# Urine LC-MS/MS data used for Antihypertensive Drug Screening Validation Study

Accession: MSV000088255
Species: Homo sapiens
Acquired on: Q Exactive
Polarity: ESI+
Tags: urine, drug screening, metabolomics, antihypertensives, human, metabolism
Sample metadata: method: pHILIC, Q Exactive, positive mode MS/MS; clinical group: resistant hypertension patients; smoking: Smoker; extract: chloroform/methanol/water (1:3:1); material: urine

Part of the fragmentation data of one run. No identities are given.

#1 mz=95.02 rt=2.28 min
53.9978 / 100
54.0343 / 84

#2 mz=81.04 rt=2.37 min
53.9977 / 52
54.0343 / 100

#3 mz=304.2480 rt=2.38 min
53.0028 / 7
55.0548 / 13
69.0700 / 84
111.1163 / 100
199.1684 / 14

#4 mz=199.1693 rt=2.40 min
55.0546 / 12
69.0700 / 100
111.1164 / 80
158.1543 / 13

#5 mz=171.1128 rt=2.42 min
55.0542 / 8
57.0573 / 11
72.0445 / 23
84.0809 / 10
89.0706 / 8
108.0804 / 8
125.1077 / 100
171.1134 / 84

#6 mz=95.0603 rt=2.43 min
53.9978 / 100
54.0343 / 77
68.0496 / 4
95.0601 / 30

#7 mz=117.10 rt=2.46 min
59.0493 / 9
72.0444 / 42
74.0964 / 100
100.0755 / 53
117.1026 / 25

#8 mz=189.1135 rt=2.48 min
62.9819 / 20
64.9273 / 6
66.0340 / 49
107.0604 / 100
148.0867 / 42
189.1129 / 56

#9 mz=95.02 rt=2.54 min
53.9977 / 100
54.0342 / 82

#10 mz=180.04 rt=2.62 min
56.9651 / 100
97.9920 / 4
105.0334 / 17
116.0023 / 14

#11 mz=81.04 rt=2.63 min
53.9977 / 31
54.0343 / 100

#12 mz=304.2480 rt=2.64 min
53.0024 / 7
55.0547 / 10
69.0700 / 76
91.0543 / 5
111.1164 / 100
199.1688 / 14

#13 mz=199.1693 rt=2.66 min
53.0023 / 10
55.0547 / 18
69.0699 / 100
83.0858 / 4
111.1164 / 73
158.1530 / 6

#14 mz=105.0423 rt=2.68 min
74.6066 / 90
90.7748 / 100

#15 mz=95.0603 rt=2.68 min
53.9978 / 100
54.0343 / 76
95.0601 / 22

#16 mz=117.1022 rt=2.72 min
58.0655 / 6
59.0493 / 5
63.0702 / 5
69.8911 / 5
72.0445 / 62
74.0966 / 100
83.9086 / 6
100.0754 / 66
117.1026 / 25

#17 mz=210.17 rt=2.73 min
59.0494 / 100
117.0917 / 19
128.9538 / 26
150.0671 / 14
152.0072 / 11
168.0762 / 16
169.0330 / 6
193.1426 / 5

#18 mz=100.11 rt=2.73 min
55.0547 / 100
83.0859 / 97
88.9472 / 16
100.1115 / 29

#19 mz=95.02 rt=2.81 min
53.9977 / 100
54.0343 / 74

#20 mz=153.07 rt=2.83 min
77.9123 / 5
80.0491 / 6
92.0497 / 6
94.8564 / 4
110.0597 / 11
126.0554 / 10
153.0665 / 100

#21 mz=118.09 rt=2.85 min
58.0650 / 43
59.0730 / 10
78.0030 / 7
112.1478 / 7
118.0860 / 100

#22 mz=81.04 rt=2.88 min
53.9977 / 36
54.0342 / 100

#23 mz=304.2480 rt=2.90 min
53.0024 / 5
55.0544 / 8
69.0700 / 63
91.0544 / 4
111.1165 / 100
199.1687 / 14

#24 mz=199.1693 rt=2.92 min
53.0023 / 8
55.0548 / 15
69.0700 / 100
111.1164 / 72
158.1547 / 11

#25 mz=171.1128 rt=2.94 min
55.0543 / 6
57.0576 / 11
72.0446 / 24
83.0851 / 6
84.0802 / 6
89.0707 / 13
108.0805 / 9
125.1078 / 100
171.1135 / 85

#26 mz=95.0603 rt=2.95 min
53.9978 / 100
54.0343 / 67
95.0601 / 22

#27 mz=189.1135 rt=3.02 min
62.9822 / 26
64.9273 / 8
66.0341 / 47
107.0603 / 100
123.9635 / 5
148.0868 / 50
189.1127 / 81

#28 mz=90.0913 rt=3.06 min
70.0649 / 13
72.0810 / 100
90.0913 / 53

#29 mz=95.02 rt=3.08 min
53.9977 / 100
54.0342 / 74

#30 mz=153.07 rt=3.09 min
92.0497 / 80
110.0597 / 79
126.0554 / 100

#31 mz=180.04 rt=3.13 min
56.9652 / 100
97.9911 / 7
105.0334 / 15
116.0023 / 13
134.0125 / 4

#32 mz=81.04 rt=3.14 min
53.9978 / 44
54.0343 / 100

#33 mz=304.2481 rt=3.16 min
53.0027 / 7
55.0547 / 12
69.0700 / 81
91.0543 / 5
111.1164 / 100
199.1686 / 12

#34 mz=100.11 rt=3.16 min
55.0544 / 100
83.0858 / 74
100.1125 / 17

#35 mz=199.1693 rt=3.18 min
53.0023 / 11
55.0545 / 15
69.0700 / 100
111.1164 / 73
158.1530 / 9

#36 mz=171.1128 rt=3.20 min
55.0546 / 10
57.0573 / 10
72.0444 / 27
84.0809 / 7
89.0707 / 13
108.0804 / 10
125.1075 / 100
171.1132 / 79

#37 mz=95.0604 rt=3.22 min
53.9978 / 100
54.0343 / 78
95.0602 / 22

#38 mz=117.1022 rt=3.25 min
57.9410 / 6
59.0493 / 7
72.0447 / 74
74.0964 / 100
100.0754 / 68
114.0564 / 8
117.1026 / 28

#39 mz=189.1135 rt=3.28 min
62.9819 / 5
64.9274 / 6
66.0341 / 44
107.0604 / 100
148.0869 / 34
189.1128 / 77

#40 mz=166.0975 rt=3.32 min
83.0600 / 11
107.0604 / 5
124.0867 / 100
125.0705 / 5
166.0963 / 17

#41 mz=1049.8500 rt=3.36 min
73.0283 / 5
89.0053 / 39
91.0014 / 11
115.0211 / 14
143.0162 / 100
144.0194 / 23
145.0109 / 33
146.0152 / 4
161.0260 / 11
329.2124 / 18
330.2186 / 18
331.2157 / 10

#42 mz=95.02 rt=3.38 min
53.9978 / 100
54.0343 / 85

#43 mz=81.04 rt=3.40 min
53.9978 / 41
54.0343 / 100

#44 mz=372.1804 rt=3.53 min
65.0387 / 9
83.0491 / 22
91.0542 / 39
105.0702 / 7
109.0655 / 5
119.0496 / 100
137.0593 / 4
219.1022 / 23
235.0965 / 5
292.1914 / 6

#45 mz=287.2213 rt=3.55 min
53.0026 / 4
55.0546 / 17
69.0700 / 89
111.1164 / 100

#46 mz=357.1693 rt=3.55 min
65.0388 / 10
91.0544 / 34
119.0497 / 100
277.1648 / 6

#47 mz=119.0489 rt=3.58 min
65.0386 / 32
91.0542 / 100
119.0497 / 56

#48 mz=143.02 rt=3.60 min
100.1115 / 5
101.0704 / 14
103.0546 / 10
128.0617 / 100

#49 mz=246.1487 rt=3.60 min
94.0651 / 32
111.0443 / 100
146.0606 / 20
158.0965 / 6
186.0905 / 18
204.1024 / 18
246.1492 / 18

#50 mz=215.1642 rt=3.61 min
67.0544 / 24
69.0699 / 17
71.0492 / 21
72.0810 / 10
85.0650 / 56
95.0495 / 8
99.0437 / 6
111.1164 / 4
113.0237 / 4
113.0601 / 100
155.1059 / 6

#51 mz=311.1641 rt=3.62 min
65.0387 / 16
91.0543 / 53
105.0702 / 6
109.0645 / 4
119.0497 / 100
131.0858 / 8
157.1019 / 4
175.1118 / 62

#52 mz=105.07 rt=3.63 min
51.9116 / 2
53.0391 / 23
77.0385 / 3
79.0546 / 31
95.0496 / 4
103.0546 / 17
105.0702 / 100

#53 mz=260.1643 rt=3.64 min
94.0649 / 46
111.0442 / 100
146.0604 / 12
186.0911 / 12
204.1025 / 16
260.1627 / 15

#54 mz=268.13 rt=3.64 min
91.0543 / 8
92.0572 / 8
98.9840 / 100
116.9948 / 5
119.0497 / 18
120.0527 / 23

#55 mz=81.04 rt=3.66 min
53.9978 / 38
54.0343 / 100

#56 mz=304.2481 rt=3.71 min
53.0024 / 5
55.0548 / 11
69.0701 / 70
111.1165 / 100
199.1688 / 12

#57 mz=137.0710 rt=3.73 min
65.0387 / 2
81.0696 / 2
94.0651 / 35
96.0441 / 8
110.0598 / 14
137.0716 / 100

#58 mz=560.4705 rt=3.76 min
105.0693 / 5
267.1216 / 11
387.1782 / 100
388.1844 / 25
404.2094 / 27
405.2064 / 6
432.2338 / 13
515.4116 / 96
516.4122 / 33
517.4153 / 9
532.4365 / 93
533.4400 / 30
534.4455 / 10
560.4731 / 12

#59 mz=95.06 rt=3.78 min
53.9978 / 100
54.0343 / 73
67.0546 / 14
95.0601 / 10

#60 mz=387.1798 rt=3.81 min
53.0390 / 7
69.0336 / 5
79.0545 / 11
91.0544 / 10
93.0701 / 10
103.0546 / 7
105.0702 / 100
119.0498 / 12
121.0647 / 10

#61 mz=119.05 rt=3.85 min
65.0387 / 41
91.0544 / 100
109.0645 / 5
119.0497 / 43

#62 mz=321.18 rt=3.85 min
79.0540 / 16
83.0602 / 14
84.0446 / 95
86.0960 / 9
91.0544 / 17
103.0548 / 11
105.0703 / 72
120.0803 / 13
129.0652 / 21
130.0502 / 100
147.0769 / 19
147.1173 / 34
192.1383 / 15
321.1769 / 10

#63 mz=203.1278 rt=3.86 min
57.0700 / 6
59.0495 / 19
87.0445 / 17
101.0598 / 59
105.0703 / 5
111.0441 / 100
147.1175 / 5
185.1173 / 11

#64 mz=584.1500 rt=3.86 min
89.0596 / 5
126.0460 / 5
139.0549 / 15
166.0670 / 6
167.0743 / 17
175.0308 / 6
230.0374 / 43
258.0306 / 100
286.0280 / 78
318.0544 / 56
346.0835 / 29
355.2638 / 13
373.2720 / 6
408.1223 / 94

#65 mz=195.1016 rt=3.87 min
91.0543 / 10
93.0700 / 21
95.0493 / 20
109.0645 / 8
111.0807 / 89
135.0807 / 13
137.0591 / 25
153.0916 / 100
195.1023 / 39

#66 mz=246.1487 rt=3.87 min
94.0649 / 35
111.0441 / 100
146.0600 / 24
158.0958 / 9
186.0908 / 17
204.1024 / 18
246.1480 / 19

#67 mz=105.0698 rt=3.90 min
53.0389 / 14
79.0545 / 29
80.9086 / 3
88.9107 / 3
103.0543 / 23
105.0701 / 100

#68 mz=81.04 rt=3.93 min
53.9978 / 38
54.0343 / 100

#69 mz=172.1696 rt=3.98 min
53.0023 / 1
57.0702 / 10
60.0449 / 19
74.0964 / 3
116.1068 / 21
130.1587 / 15
172.1693 / 100

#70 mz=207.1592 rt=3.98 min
53.0028 / 6
55.0546 / 4
57.0700 / 6
59.0494 / 19
73.0650 / 100
89.0595 / 16
131.1073 / 5
133.0858 / 5

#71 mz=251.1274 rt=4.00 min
59.0494 / 100
67.0544 / 16
79.0545 / 22
81.0694 / 16
91.0542 / 33
105.0703 / 24
117.0905 / 12
119.0493 / 23
123.1169 / 10
147.0800 / 96
148.0888 / 14
151.0762 / 34
193.0861 / 55
205.1233 / 29

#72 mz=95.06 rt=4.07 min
53.9977 / 100
54.0342 / 76
95.0600 / 12

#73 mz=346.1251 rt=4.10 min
70.0650 / 100
91.0543 / 5
169.0787 / 12
197.0738 / 28

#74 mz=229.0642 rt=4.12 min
53.0390 / 14
73.0283 / 40
74.9900 / 16
77.0058 / 26
83.0492 / 19
95.0495 / 19
95.0853 / 18
105.0335 / 30
107.0603 / 14
111.0552 / 44
119.0164 / 100
151.0393 / 68
183.0587 / 19
229.0643 / 26

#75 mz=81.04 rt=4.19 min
53.9977 / 37
54.0342 / 100

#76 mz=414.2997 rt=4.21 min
67.0544 / 58
76.0395 / 68
79.0544 / 70
81.0695 / 57
91.0543 / 89
93.0700 / 61
95.0855 / 52
105.0701 / 100
107.0855 / 53
119.0855 / 55
209.9470 / 66
321.2579 / 64
339.2673 / 60
414.2993 / 92

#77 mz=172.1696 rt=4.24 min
53.0027 / 2
57.0702 / 9
60.0445 / 20
62.9293 / 1
67.0544 / 1
74.0964 / 1
107.9506 / 1
109.1013 / 1
116.1068 / 20
130.1589 / 16
131.0533 / 1
172.1694 / 100

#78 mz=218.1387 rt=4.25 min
55.0547 / 100
67.0544 / 17
74.0601 / 13
76.0395 / 95
79.0545 / 14
81.0696 / 14
83.0858 / 13
86.0960 / 13
97.1012 / 43
120.0653 / 16
125.0957 / 53
144.0653 / 13
183.1034 / 15
200.1289 / 32

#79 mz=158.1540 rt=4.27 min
53.0026 / 2
57.0702 / 18
59.0495 / 28
98.0961 / 11
102.0911 / 34
158.1531 / 100

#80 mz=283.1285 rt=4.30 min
67.0544 / 21
79.0543 / 9
83.0606 / 12
84.0444 / 95
91.0543 / 22
109.0644 / 100
109.1011 / 10
119.0853 / 9
129.0652 / 20
130.0500 / 78
137.0593 / 46
137.0957 / 22
147.0765 / 25
154.0866 / 14

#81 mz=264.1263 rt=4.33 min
55.0544 / 80
56.0499 / 22
58.9953 / 38
76.0213 / 61
83.0852 / 51
84.0445 / 27
88.0395 / 17
122.0268 / 100
130.0502 / 68
152.0713 / 27
159.0835 / 54
164.0376 / 38
186.0568 / 28
205.0901 / 18

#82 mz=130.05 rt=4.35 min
56.0497 / 24
84.0443 / 100
130.0502 / 17

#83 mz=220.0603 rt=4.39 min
62.9291 / 5
89.0382 / 22
91.0545 / 36
116.0499 / 18
117.0571 / 13
118.0654 / 48
119.0484 / 4
146.0603 / 46
173.0472 / 6
174.0553 / 46
187.8829 / 7
192.0651 / 70
196.8825 / 5
220.0596 / 100

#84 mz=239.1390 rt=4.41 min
55.0548 / 18
67.0544 / 14
69.0701 / 21
80.0493 / 10
83.0599 / 8
83.0852 / 12
84.0445 / 29
84.0810 / 22
91.0543 / 9
128.1070 / 24
134.0964 / 100
193.1353 / 17
197.1293 / 22
239.1379 / 27

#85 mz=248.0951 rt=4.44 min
58.9953 / 22
67.0545 / 13
76.0213 / 50
84.0445 / 14
85.0651 / 42
103.0547 / 10
104.0580 / 11
117.0366 / 17
118.0323 / 15
122.0268 / 100
130.0502 / 10
132.0520 / 21
146.0269 / 10
164.0375 / 50

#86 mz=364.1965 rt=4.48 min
67.0545 / 15
79.0540 / 18
81.0697 / 12
85.0287 / 16
91.0544 / 33
93.0701 / 69
95.0127 / 16
95.0857 / 29
105.0704 / 11
107.0857 / 87
135.1170 / 100
141.0180 / 30
153.1279 / 70
251.1392 / 12

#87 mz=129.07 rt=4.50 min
56.0498 / 11
83.0607 / 100

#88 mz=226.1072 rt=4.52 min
53.0028 / 5
55.0183 / 10
56.0498 / 9
69.0700 / 28
71.0492 / 4
84.0445 / 99
97.0647 / 12
102.0548 / 9
130.0501 / 100
180.1009 / 6
226.1069 / 13

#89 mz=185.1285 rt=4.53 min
69.0335 / 6
70.0655 / 14
98.0601 / 59
100.0754 / 5
125.1077 / 18
126.0916 / 100
143.1187 / 9
185.1291 / 18

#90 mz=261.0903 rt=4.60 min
55.0183 / 34
58.9951 / 8
70.0654 / 12
76.0213 / 5
84.0443 / 7
85.0107 / 12
98.0600 / 100
122.0266 / 15
130.0499 / 10
156.0475 / 7
164.0373 / 10
173.0748 / 10
202.0545 / 26
219.0810 / 13

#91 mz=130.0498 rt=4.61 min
56.0497 / 3
84.0443 / 61
91.0551 / 13
105.0334 / 14
130.0499 / 100
